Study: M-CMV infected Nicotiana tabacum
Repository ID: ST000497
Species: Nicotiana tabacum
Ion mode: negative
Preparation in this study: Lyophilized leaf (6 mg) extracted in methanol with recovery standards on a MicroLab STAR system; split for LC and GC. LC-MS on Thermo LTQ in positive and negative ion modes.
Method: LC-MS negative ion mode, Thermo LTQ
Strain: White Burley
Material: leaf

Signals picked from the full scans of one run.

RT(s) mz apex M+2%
222 481.2 1.0e4 -
224 463.2 2.0e4 7
224 341.2 5.4e3 -
225 803.4 5.6e3 -
227 517.2 1.0e4 12
228 821.2 6.7e3 -
228 325.3 6.1e3 26
229 803.4 6.9e3 -
229 835.3 2.7e5 11
229 401.3 1.5e4 4
229 341.2 7.7e3 -
229 857.3 6.2e3 16
231 357.2 6.1e3 -
233 821.3 5.4e3 -
234 805.4 2.5e4 13
234 449.3 5.8e3 -
237 413.2 2.3e4 8
237 481.2 6.7e3 -
237 424.9 5.9e3 -
237 357.2 1.8e4 9
239 289.2 5.8e3 -
239 819.3 1.6e4 17
241 842.6 9.5e3 -
244 242.2 4.9e4 -
248 888.4 1.1e4 -
249 158.1 1.4e6 1
249 805.4 2.4e5 14
249 92.3 1.3e4 -
249 204.1 9.0e3 -
249 827.4 7.5e3 -
249 402.3 5.6e3 -
249 157.2 1.9e5 -
249 156.3 3.3e4 -
250 327.2 9.1e5 3
250 655.0 4.6e4 7
250 349.2 1.0e4 -
250 363.0 1.0e4 -
250 155.2 7.9e3 -
250 677.4 7.2e3 -
250 411.0 5.8e3 -
251 93.0 3.7e4 -
252 803.4 1.1e4 -
252 275.2 6.3e3 -
254 333.2 1.0e4 -
255 327.3 2.7e4 -
257 835.4 1.2e4 12
257 329.4 1.5e4 -
258 399.2 6.6e3 -
258 451.3 5.9e3 -
264 329.3 3.8e5 3
264 659.0 1.4e4 12
264 413.0 7.1e3 -
264 351.3 6.4e3 -
265 803.4 1.3e5 14
266 825.3 6.4e3 -
266 327.2 8.3e3 -
267 329.3 4.3e4 -
267 353.3 2.7e4 4
270 456.4 1.1e4 -
272 311.3 1.5e4 -
273 329.3 1.1e4 -
274 349.3 7.7e3 -
277 583.0 6.4e3 14
280 309.2 1.9e4 -
283 715.1 1.7e4 13
283 187.1 6.6e3 -
284 715.2 2.5e4 9
284 333.3 7.0e3 -
285 293.2 2.4e5 3
285 587.0 1.4e4 16
285 377.0 1.2e4 7
285 569.0 6.0e3 -
288 673.2 8.3e3 -
290 447.2 8.5e3 9
290 311.2 8.1e3 -
291 501.3 5.7e3 -
293 483.1 1.4e4 -
293 311.3 1.3e4 -
293 505.3 6.5e3 9
294 315.3 9.5e3 -
295 309.3 4.0e4 -
296 503.4 1.3e4 -
297 263.3 9.0e3 -
297 291.2 6.2e3 -
298 265.2 1.4e4 -
299 188.4 8.6e3 -
299 190.3 3.8e5 1
299 189.3 9.1e4 -
299 226.2 1.7e4 -
300 291.3 2.2e4 -
300 699.0 8.4e3 -
300 323.3 6.7e3 -
300 171.2 6.7e3 -
301 309.3 1.5e4 -
302 505.4 1.0e4 11
302 292.2 7.0e3 -
303 337.2 8.8e4 6
303 311.3 2.7e4 -
303 491.4 2.0e4 7
303 307.3 6.3e3 -
303 365.4 5.7e3 -
303 277.3 9.7e3 -
305 447.4 4.6e4 10
305 483.0 7.9e3 -
305 943.0 7.3e3 -
305 437.4 6.5e3 -
305 267.3 6.4e3 -
306 365.3 8.6e3 -
306 335.4 7.2e3 -
307 269.3 7.4e3 -
307 194.2 5.5e3 10
307 293.3 1.8e5 3
307 291.4 1.1e5 -
308 313.3 2.2e4 -
308 315.4 2.4e4 -
308 277.2 1.5e4 -
308 309.3 1.1e4 -
309 607.1 1.1e4 -
311 315.3 3.1e4 -
312 263.3 1.3e4 -
312 295.4 8.3e4 -
312 293.4 5.4e4 -
312 635.2 3.0e4 10
312 321.3 2.6e4 12
313 456.8 4.5e4 -
313 311.4 1.2e4 -
313 775.5 7.6e3 -
313 277.3 7.4e3 -
313 579.1 6.8e3 19
313 343.3 6.1e3 -
313 691.3 5.4e3 18
313 633.1 2.2e4 -
314 222.4 9.0e3 -
314 596.5 8.6e3 -
314 319.4 6.0e3 -
315 621.2 1.7e5 7
315 199.2 5.8e4 -
315 593.2 1.4e4 -
315 551.2 7.8e3 -
315 937.3 6.1e3 -
315 315.4 2.6e4 -
316 699.5 7.2e3 -
316 295.4 7.7e4 -
316 355.3 6.3e3 -
317 277.3 5.1e4 -
317 385.3 2.8e4 9
317 593.0 2.4e4 -
317 249.3 2.0e4 -
317 579.1 1.3e4 13
317 307.4 6.5e3 -
317 265.2 1.2e5 7
317 928.9 7.5e3 -
318 297.4 6.3e4 -
318 663.2 1.7e4 10
318 358.8 1.3e4 -
318 321.3 2.0e4 -
318 675.2 1.7e4 -
318 123.1 6.9e3 -
318 355.1 5.6e3 -
319 635.1 4.1e5 9
319 551.2 2.4e4 -
319 238.5 1.2e4 -
319 681.0 1.1e4 -
319 819.8 6.9e3 -
319 883.6 5.7e3 -
319 291.4 5.5e3 -
320 213.3 8.1e5 1
320 846.3 4.0e4 -
320 299.4 9.2e4 -
320 293.3 5.4e4 -
320 317.4 7.9e3 -
321 593.2 6.0e4 -
322 311.3 1.3e5 8
322 677.2 3.9e4 15
322 372.9 3.4e4 -
322 577.5 1.8e4 -
322 309.4 1.7e4 -
322 613.5 7.3e3 -
322 988.8 6.4e3 -
322 627.5 6.0e3 -
322 657.4 6.6e4 -
322 269.4 1.5e4 -
322 649.2 8.6e3 -
322 235.3 6.8e3 -
323 509.3 7.1e4 -
323 431.3 1.7e4 21
323 641.6 1.6e4 17
323 835.3 1.3e4 -
323 870.5 9.9e3 -
323 239.3 7.5e3 -
323 421.4 5.9e3 -
323 254.4 4.7e6 2
323 252.9 3.6e5 -
323 508.6 8.1e4 -
323 505.4 5.3e4 -
323 913.4 4.8e4 15
323 251.7 3.0e4 -
323 507.6 2.9e4 -
323 847.3 2.1e4 16
323 300.4 1.7e4 -
323 683.6 1.7e4 18
323 353.3 1.3e4 -
323 647.3 1.3e4 -
323 352.5 6.9e3 -
323 586.4 6.3e3 -
323 872.3 6.2e3 -
323 700.5 6.1e3 -
324 253.5 5.6e5 -
324 859.5 2.0e4 -
324 862.2 1.1e4 -
324 869.8 8.5e3 -
324 587.6 6.6e3 -
324 647.9 6.0e3 -
324 227.3 1.3e5 2
324 655.6 2.7e4 -
324 653.5 1.6e4 -
324 845.7 9.8e3 -
324 277.4 4.6e5 -
324 635.2 2.0e4 -
324 397.3 1.2e4 -
325 295.3 1.6e4 -
325 520.5 7.3e3 -
325 325.3 1.9e5 9
325 860.2 8.3e4 -
325 669.5 4.1e4 14
325 386.9 3.4e4 -
325 595.5 2.1e4 -
325 221.3 1.3e4 -
325 334.5 8.9e3 -
325 681.8 7.0e3 -
325 409.0 5.6e3 -
326 293.3 2.5e4 -
326 476.5 6.8e3 -
326 106.9 5.8e3 -
326 433.4 2.8e4 -
326 663.1 1.0e4 -
326 379.5 8.3e3 -
326 579.4 7.3e3 -
327 301.4 7.7e4 -
327 321.4 1.0e4 -
327 244.3 6.4e3 -
327 682.9 6.2e3 -
327 459.5 2.1e4 -
328 271.4 5.6e4 -
328 485.2 2.2e4 -
328 775.4 2.2e4 24
328 653.5 1.7e4 -
328 270.6 1.5e4 -
328 269.4 1.3e4 -
328 695.8 8.8e3 -
328 262.3 6.1e3 -
328 455.3 5.9e3 -
328 935.3 1.9e5 17
328 507.4 4.4e4 -
328 861.2 3.4e4 -
328 157.2 2.1e4 -
328 396.8 1.1e4 -
328 697.7 9.4e3 -
328 243.2 5.7e3 -
328 241.3 5.0e4 -
328 242.3 2.8e4 -
328 555.5 1.9e4 -
328 680.8 1.0e4 -
328 886.4 6.1e3 -
328 369.2 5.7e3 -
328 564.7 5.7e3 -
328 981.4 5.5e3 -
329 481.4 1.0e5 -
329 279.3 2.8e5 -
329 401.0 1.5e4 -
329 400.3 6.2e3 -
330 483.4 1.1e5 8
330 339.4 7.8e4 7
330 394.4 6.6e3 -
330 337.5 6.8e3 -
331 675.4 1.3e5 10
331 635.0 7.0e3 -
331 397.2 9.1e3 -
331 843.6 6.3e3 -
331 205.2 3.0e4 -
331 571.5 1.8e4 -
331 297.4 1.4e4 -
331 373.3 1.1e4 -
331 765.6 9.7e3 17
331 844.6 7.7e3 -
331 329.3 6.9e3 -
332 332.5 5.8e4 -
332 461.4 4.1e4 7
332 831.6 4.1e4 -
332 712.7 2.0e4 -
332 409.4 1.3e4 -
332 267.4 1.1e4 -
332 460.7 7.1e3 -
332 352.7 6.3e3 -
332 305.3 3.1e5 3
332 286.6 1.7e5 2
332 483.4 9.7e4 -
332 285.6 5.2e4 -
332 489.3 4.5e4 -
332 833.7 4.5e4 22
332 359.5 1.3e4 -
332 284.5 8.5e3 -
332 381.4 7.8e3 -
332 738.6 7.3e3 -
333 774.7 9.1e3 -
333 763.6 6.7e3 -
333 863.4 5.8e3 -
333 675.3 1.5e5 9
333 396.4 1.1e4 -
333 697.5 1.1e4 -
333 255.3 1.5e6 2
333 511.0 4.2e4 -
333 873.7 1.7e4 -
333 534.2 9.3e3 -
333 882.9 8.1e3 -
333 741.6 7.9e3 -
333 818.2 6.1e3 -
333 587.5 6.1e3 -
334 473.5 5.4e5 6
334 534.8 6.4e4 -
334 709.6 2.0e4 -
334 301.2 1.8e4 -
334 804.2 7.7e3 -
334 601.2 7.1e3 -
334 872.3 6.3e3 -
334 918.5 5.9e3 -
334 883.4 2.3e4 -
334 509.4 2.1e4 -
334 367.5 7.7e3 -
335 476.5 1.2e4 -
335 423.4 8.4e3 -
335 495.5 8.2e3 -
336 513.2 5.7e4 9
336 894.2 8.1e3 -
336 869.4 6.8e3 -
336 281.4 5.0e5 -
336 726.7 5.5e3 -
337 884.1 6.1e4 -
337 489.4 9.8e3 -
337 437.3 3.1e4 8
337 254.7 1.8e4 -
337 909.2 9.1e3 -
337 677.4 3.6e4 -
337 870.3 3.3e4 -
337 186.1 1.9e4 -
337 886.3 1.7e4 -
337 819.7 1.7e4 -
337 270.4 9.1e3 -
338 839.6 4.3e4 21
338 347.4 4.3e4 -
338 302.6 3.1e4 -
338 299.4 1.0e4 -
338 301.4 8.3e3 -
338 741.1 5.6e3 -
338 513.3 5.0e4 9
338 403.5 4.0e4 -
338 907.6 8.1e3 -
338 845.7 6.9e3 -
338 471.4 5.7e3 -
339 349.2 6.0e4 -
339 476.5 1.5e4 -
339 380.9 7.5e3 -
339 345.4 4.5e5 -
339 885.2 3.7e4 -
339 871.3 1.5e4 -
339 355.2 1.0e4 -
339 463.6 8.3e3 -
339 829.4 5.8e3 -
339 830.6 5.4e3 -
340 219.2 9.0e4 3
340 269.4 5.0e4 5
340 908.1 1.7e4 -
340 485.5 1.7e4 -
340 379.9 1.3e4 -
340 910.2 5.9e3 -
340 398.1 1.2e4 -
340 295.5 6.9e3 -
341 331.4 2.3e5 -
341 677.4 2.7e4 17
341 412.0 2.6e4 -
341 645.7 1.9e4 -
341 333.5 1.8e4 -
341 789.6 1.4e4 -
341 791.7 1.3e4 -
341 336.5 6.1e4 -
341 399.0 1.2e4 -
341 743.6 1.1e4 -
341 776.4 9.0e3 -
342 772.8 4.4e4 -
342 594.1 1.5e4 -
342 580.2 6.9e3 -
342 339.5 5.5e3 -
342 499.5 3.8e4 -
342 723.4 1.1e4 -
342 397.2 1.0e4 -
343 773.3 2.5e5 12
343 660.9 1.9e4 -
343 790.7 1.0e4 -
343 646.8 1.0e4 -
343 352.6 9.6e3 -
